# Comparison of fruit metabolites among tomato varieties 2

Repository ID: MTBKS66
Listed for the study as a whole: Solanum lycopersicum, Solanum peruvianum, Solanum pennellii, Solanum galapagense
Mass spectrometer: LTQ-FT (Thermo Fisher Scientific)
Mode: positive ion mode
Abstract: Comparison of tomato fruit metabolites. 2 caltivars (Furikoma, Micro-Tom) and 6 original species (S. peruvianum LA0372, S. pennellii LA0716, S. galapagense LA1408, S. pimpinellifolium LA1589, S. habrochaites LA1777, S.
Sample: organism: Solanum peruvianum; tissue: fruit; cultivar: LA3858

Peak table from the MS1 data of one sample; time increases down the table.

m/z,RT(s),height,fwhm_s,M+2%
810.418,241,1.3e6,355,-
610.287,241,5.1e5,138,-
311.995,241,2.0e5,40,-
609.291,241,1.0e5,30,-
308.001,243,7.0e5,40,84
235.181,250,2.7e5,7,-
311.996,255,1.3e5,12,-
311.996,271,1.1e5,7,-
810.931,279,7.6e5,9,-
308.003,279,4.7e5,9,96
311.997,279,1.5e5,9,-
308.001,282,6.7e5,20,84
235.181,282,3.1e5,7,-
311.995,282,2.0e5,97,-
810.396,282,1.1e5,93,-
308.002,289,3.7e5,9,-
308.002,296,3.7e5,7,-
308.002,305,3.9e5,9,-
235.181,312,2.5e5,12,-
309.998,330,4.7e5,35,-
235.181,339,2.9e5,55,-
235.181,360,2.3e5,7,-
308.001,362,4.6e5,21,-
309.998,362,4.0e5,30,-
235.181,369,3.9e5,7,-
325.115,373,4.4e5,8,-
325.118,373,1.2e5,8,-
476.161,376,8.7e4,18,-
376.038,384,2.3e5,16,-
378.035,386,2.3e5,22,-
723.195,386,1.4e5,9,-
360.150,387,1.5e5,10,-
269.087,387,1.0e5,7,-
343.123,389,2.7e5,5,-
686.243,389,8.4e4,20,-
326.116,391,1.7e5,9,-
286.092,393,3.9e5,9,-
381.079,393,2.3e5,36,6
360.150,393,2.1e5,18,-
649.218,393,1.8e5,12,-
